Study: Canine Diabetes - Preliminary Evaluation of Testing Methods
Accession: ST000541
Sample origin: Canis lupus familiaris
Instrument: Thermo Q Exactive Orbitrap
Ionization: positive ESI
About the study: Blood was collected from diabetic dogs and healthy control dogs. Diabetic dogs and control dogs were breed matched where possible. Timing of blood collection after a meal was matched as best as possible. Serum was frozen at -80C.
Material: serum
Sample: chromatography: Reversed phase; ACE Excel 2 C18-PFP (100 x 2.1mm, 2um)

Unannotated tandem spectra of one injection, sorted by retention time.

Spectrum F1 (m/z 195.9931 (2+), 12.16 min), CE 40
strong (>30%): 72.9373 102.9478 113.9636 126.9720 131.9742 143.9747 149.9620 155.9744
medium (5-30%): 51.9402 58.5875 67.9350 68.9427 84.9378 90.9481 93.5587 103.9557 125.9637 131.9509 167.9727 178.9910 190.9882 305.7316 341.5902

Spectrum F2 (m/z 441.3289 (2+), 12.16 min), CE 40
strong (>30%): 89.0596
medium (5-30%): 83.0854 87.0806 89.0970 101.0962 103.0755 110.3052 133.0856 145.1228 147.1019 159.1383 191.1275
weak (<5%): 122.5243 146.7324 172.2497

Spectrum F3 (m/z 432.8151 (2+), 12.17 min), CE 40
strong (>30%): 89.0595
medium (5-30%): 73.0286 74.1031 109.1820 133.0867 208.6403

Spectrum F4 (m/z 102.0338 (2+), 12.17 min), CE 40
strong (>30%): 56.9651 60.0446
medium (5-30%): 59.0607 61.0398 61.0479 67.5100 76.5151 79.0178 88.0231
weak (<5%): 58.5046

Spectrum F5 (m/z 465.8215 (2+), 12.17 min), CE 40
strong (>30%): 72.6149 85.0211 100.3118 129.5819 131.3443 147.0079 171.9564 173.4811 183.2481 184.6443 232.6037 324.2141 335.3382 697.4287 810.0166 833.7671

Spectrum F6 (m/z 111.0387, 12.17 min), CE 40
strong (>30%): 87.0040 88.0041 97.0095
medium (5-30%): 89.0021 96.0095 98.0075 106.0146
weak (<5%): 53.0190 69.0494

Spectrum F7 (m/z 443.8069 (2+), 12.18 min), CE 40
strong (>30%): 77.7165 89.0599 455.1642 609.3777 711.4459 755.4683

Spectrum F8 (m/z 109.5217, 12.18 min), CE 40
strong (>30%): 87.0040
medium (5-30%): 72.9370 74.9976 86.0065 96.0094
weak (<5%): 71.9404 77.9986 84.0025 90.9480

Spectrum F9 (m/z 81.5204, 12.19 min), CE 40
strong (>30%): 54.0343
medium (5-30%): 65.0291 75.9615

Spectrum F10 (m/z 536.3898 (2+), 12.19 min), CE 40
strong (>30%): 89.0595
medium (5-30%): 87.0443 101.0960 103.0755 133.0858 145.1220 159.1383 203.1639
weak (<5%): 87.0488 87.0806 92.5712 101.0600 117.0910 129.0909 131.1063 147.1012 160.7453 161.1170 177.1116 189.1482 191.1286 238.8565 263.6738 446.4496 448.7760 525.4121 712.2906 994.2881

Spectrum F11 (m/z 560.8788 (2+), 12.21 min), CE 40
strong (>30%): 79.2230 89.0596 178.6593 218.0608 249.9609 263.6699 745.3588 887.5405 888.5555 931.5783 969.8723 989.6078

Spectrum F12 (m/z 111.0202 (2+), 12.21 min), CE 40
strong (>30%): 87.0040 88.0043 97.0095 115.9636
medium (5-30%): 76.5151 89.0021 96.0095 98.0074 99.5121 106.0147 108.5180 113.9633 131.9741 133.9751
weak (<5%): 69.9538 116.9712 136.2445 176.5865 181.4568

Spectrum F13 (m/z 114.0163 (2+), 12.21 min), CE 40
strong (>30%): 71.0291 80.0344
medium (5-30%): 59.5214 71.5298 74.0600 82.5370 90.0007 91.0008
weak (<5%): 62.0238 68.5266 80.5352 91.5424 99.0060 100.0055 100.0243 121.9661

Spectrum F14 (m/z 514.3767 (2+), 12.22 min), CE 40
strong (>30%): 89.0596
medium (5-30%): 73.0283 87.0440 101.0961 103.0755 133.0855 145.1220 147.1017 159.1385
weak (<5%): 85.0649 87.0806 101.0600 105.6979 129.0907 131.1067 137.5742 214.1524 261.3698 396.9463 480.6711 541.3218 663.8226

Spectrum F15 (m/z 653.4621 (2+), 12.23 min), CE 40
strong (>30%): 92.0823 101.0600 101.0961 103.0752 115.0946 133.0855 145.1221 159.1383 193.8005 203.1641 205.1981 225.0118 233.4576 251.1628 596.6611 599.4063 721.2596 988.6353

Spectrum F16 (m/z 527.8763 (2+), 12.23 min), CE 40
strong (>30%): 89.0596
medium (5-30%): 73.0283 84.6405 101.0592 101.0958 103.0756 114.9441 133.0860 137.9452 140.0035 142.2124 145.1222 159.1377 173.1535 251.9300 302.0829 593.2618 694.3434 708.0552

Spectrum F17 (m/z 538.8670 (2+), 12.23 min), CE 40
strong (>30%): 89.0596 103.0756 697.4358 799.4952 843.5222
medium (5-30%): 75.9874 84.5844 91.8547 101.0956 135.5061 144.7251 147.9708 231.1289 331.9985 380.7472 552.3841 553.6317 868.2685

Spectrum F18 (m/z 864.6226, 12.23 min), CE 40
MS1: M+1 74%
strong (>30%): 89.0596 92.0754 390.0717 430.6899

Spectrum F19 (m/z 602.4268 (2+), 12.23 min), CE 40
strong (>30%): 89.0596 133.0856
medium (5-30%): 85.0653 87.0441 97.7832 101.0599 107.0310 130.7162 139.9509 189.5521 230.7081 277.0605 287.7490 300.9312 711.0674

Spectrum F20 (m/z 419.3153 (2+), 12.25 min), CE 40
strong (>30%): 59.0494 89.0596
medium (5-30%): 63.2428 74.5847 89.1045 101.0958 159.1384 191.4735 213.9018 254.0913 345.1287 398.4509 622.8235

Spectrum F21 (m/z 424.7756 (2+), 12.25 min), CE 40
strong (>30%): 59.0494 86.0963 89.0596 343.1956 506.3602
medium (5-30%): 71.0746 71.0855 88.4456 144.8363 174.7175 335.2439 340.9841 381.3394

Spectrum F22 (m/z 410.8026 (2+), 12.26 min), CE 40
strong (>30%): 59.0494 89.0595
medium (5-30%): 64.6468 73.1806 109.0657 109.6654 118.3869 122.6776 276.6591

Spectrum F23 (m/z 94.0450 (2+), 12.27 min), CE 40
strong (>30%): 71.0291 80.0344
medium (5-30%): 59.5213 68.5266 71.5297 72.0281 80.5348 82.5372
weak (<5%): 50.5162 62.0239 81.0334 83.0377 89.0396 91.5424 100.0243

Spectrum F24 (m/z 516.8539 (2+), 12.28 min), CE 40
strong (>30%): 89.0599 711.4445 755.4780
medium (5-30%): 86.0963 93.8430 101.0966 126.1319 166.8479 167.9001 188.7895 277.4720 337.7648 552.3339 649.7458 793.6913 797.3613

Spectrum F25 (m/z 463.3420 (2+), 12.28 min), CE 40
strong (>30%): 89.0599
medium (5-30%): 96.1097 103.0748 144.7454 148.3201 177.3479 189.7927 203.9225 208.2678 343.7912 438.2824 522.9069 616.2758

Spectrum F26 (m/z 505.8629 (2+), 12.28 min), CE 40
strong (>30%): 89.0596
medium (5-30%): 73.0286 87.0441 101.0595 103.0755 133.0860 159.1375 177.1116 1004.4230
weak (<5%): 157.5788 168.6597 260.6370 297.1002

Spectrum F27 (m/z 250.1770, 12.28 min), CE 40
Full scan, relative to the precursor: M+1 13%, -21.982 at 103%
strong (>30%): 250.1777
medium (5-30%): 53.2073 58.4847 60.1360 64.9047 75.2069 102.3916 194.3366

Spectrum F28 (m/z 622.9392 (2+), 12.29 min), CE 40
strong (>30%): 89.0596
medium (5-30%): 103.0756 106.3752 121.6236 133.0861 144.7543 159.1381 171.3899 250.5177 452.5431 463.9864 558.8361 806.5898 946.5097 964.7939 1163.9133

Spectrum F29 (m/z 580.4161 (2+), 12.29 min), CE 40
strong (>30%): 89.0595
medium (5-30%): 87.0442 95.9164 100.6149 103.0752 110.3163 133.0855 188.7688 329.7849 334.1848 765.5718 776.9302 879.2534 1029.8580

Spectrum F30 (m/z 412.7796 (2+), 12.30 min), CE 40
strong (>30%): 86.0963 337.2032 506.3605
medium (5-30%): 82.2515 91.6228 92.0821 100.5259 117.1079 117.2771 121.7142 125.0001 146.2403 235.3065 342.2385 371.7693 373.7975 419.5382 596.8395 766.0264

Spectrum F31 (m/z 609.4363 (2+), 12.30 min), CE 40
strong (>30%): 89.0595
medium (5-30%): 87.0440 87.0803 101.0961 103.0752 133.0856 145.1221 147.1019 159.1376 177.1117 191.1266
weak (<5%): 85.0646 98.6119 101.0599 126.1944 129.0913 189.1499 203.1641 509.4052 600.3527 1055.4044

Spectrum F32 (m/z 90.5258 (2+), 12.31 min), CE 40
strong (>30%): 58.3805 66.7274 75.1715 87.0310 127.7820 133.4050 136.4681 139.2420 169.9362

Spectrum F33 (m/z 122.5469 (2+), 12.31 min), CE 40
strong (>30%): 56.9651 67.5100 76.5151 79.0179 88.0231
medium (5-30%): 58.5048 70.0126 90.5258 97.0285 99.5309
weak (<5%): 79.5197 85.5206 88.5250

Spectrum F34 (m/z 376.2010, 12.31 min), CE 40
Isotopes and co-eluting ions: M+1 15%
strong (>30%): 376.2025
medium (5-30%): 90.1273 92.0832 104.1411 187.9205 264.2440 315.1857 329.1545

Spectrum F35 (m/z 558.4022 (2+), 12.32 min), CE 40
strong (>30%): 89.0594
medium (5-30%): 85.2478 103.0756 108.0493 125.1263 133.0853 159.1375 473.8479 875.3107 879.3802 1059.3544

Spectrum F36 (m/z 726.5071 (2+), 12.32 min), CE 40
strong (>30%): 103.0756 133.0861 159.1381 299.7135 333.8482 409.3519 426.0765

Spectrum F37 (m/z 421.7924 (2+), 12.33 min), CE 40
strong (>30%): 59.0494
medium (5-30%): 61.6872 65.3749 77.2836 86.0960 92.3802 124.7554 126.0814 204.2727 216.0195

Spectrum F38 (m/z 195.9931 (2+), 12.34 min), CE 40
strong (>30%): 51.9403 72.9370 102.9481 113.9634 125.9637 126.9719 131.9741 143.9747 144.9822 149.9608 155.9743 178.9903
medium (5-30%): 61.3415 61.4795 62.5882 67.9352 68.9427 72.9405 77.4304 83.9297 90.9476 103.9557 119.9511 131.9510 208.1621 221.7534

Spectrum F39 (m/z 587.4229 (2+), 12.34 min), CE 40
strong (>30%): 89.0596
medium (5-30%): 87.0441 87.0804 101.0962 103.0755 133.0856 145.1221 147.1017 159.1380 203.1638
weak (<5%): 83.0856 101.0596 109.0742 129.0907 129.8704 131.1069 177.1115 189.1491 191.1277 202.5841 261.0134 281.4689 369.8261 387.3500 396.7067 438.4091 454.0335 497.3830

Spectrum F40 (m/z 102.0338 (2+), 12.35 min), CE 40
strong (>30%): 56.9651 60.0448
medium (5-30%): 59.0606 61.0398 61.0480 67.5100 76.5151 79.0179 88.0231

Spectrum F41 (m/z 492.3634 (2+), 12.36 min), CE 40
strong (>30%): 89.0596
medium (5-30%): 87.0441 87.0805 101.0595 101.0963 103.0755 104.1071 117.0911 133.0861 147.1013 159.1377 191.1273 203.1638 205.1435
weak (<5%): 73.0325 73.0650 83.0856 86.0963 90.0633 130.0862 131.1068 145.1221 184.0733 249.1721 629.5405 800.5215 890.0255 931.8969

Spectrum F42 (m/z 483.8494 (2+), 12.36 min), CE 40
strong (>30%): 89.0598
medium (5-30%): 73.0283 78.6245 88.8109 101.0965 103.0756 147.1020 159.1375 188.4969 278.7169 340.9361 507.1243

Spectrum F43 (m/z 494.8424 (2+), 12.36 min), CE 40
strong (>30%): 89.0596 101.0957 653.4175 711.4482 755.4788 813.5213 857.5241
medium (5-30%): 76.3315 89.2941 98.2276 224.8733 305.1213 639.2453 858.5342

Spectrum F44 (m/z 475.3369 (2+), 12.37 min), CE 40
strong (>30%): 89.0596
medium (5-30%): 92.0836 133.0860 179.8401

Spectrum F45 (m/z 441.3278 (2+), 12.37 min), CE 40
strong (>30%): 62.0034 122.6601 208.8409 236.3275 238.3139 248.1612 369.6715 451.3393 539.5073

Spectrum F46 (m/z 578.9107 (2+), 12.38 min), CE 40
strong (>30%): 89.0598
medium (5-30%): 92.0835 101.0960 102.3915 103.0752 127.0439 145.1234 147.1018 207.5063 344.8455 873.1402

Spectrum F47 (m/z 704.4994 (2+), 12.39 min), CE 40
strong (>30%): 124.9998 184.0736
medium (5-30%): 99.1428 101.8379 103.0753 118.2927 120.8248 133.0859 159.1384 216.0144 242.9435 849.2815

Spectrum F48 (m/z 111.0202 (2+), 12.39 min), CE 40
strong (>30%): 87.0040 88.0042 97.0095 115.9641
medium (5-30%): 88.5034 89.0018 96.0095 99.5123 106.0147 113.9634 116.9723 131.9741 133.9750
weak (<5%): 61.8369 62.1046 65.7275 77.7477 87.5058 98.0073 98.5125 117.9599 118.9668 149.7087

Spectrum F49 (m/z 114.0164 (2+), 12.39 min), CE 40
strong (>30%): 71.0291 80.0344
medium (5-30%): 59.5213 71.5298 74.0600 82.5371 90.0008 91.0009 99.0061 100.0059
weak (<5%): 50.5162 62.0240 68.5267 80.5352 91.5425 100.0244 121.9661

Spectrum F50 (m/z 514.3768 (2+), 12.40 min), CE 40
strong (>30%): 89.0596 103.0755
medium (5-30%): 73.0286 87.0444 93.9202 101.0964 103.7074 109.5053 115.1120 127.9285 133.0860 148.0790 191.1275 228.7918 531.9827 657.4373 1015.3156

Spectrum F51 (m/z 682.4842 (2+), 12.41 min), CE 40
strong (>30%): 101.0957 133.0856 159.1377
medium (5-30%): 97.6851 103.0753 139.4215 145.1220 188.5716 191.1277 299.7186 1039.3007
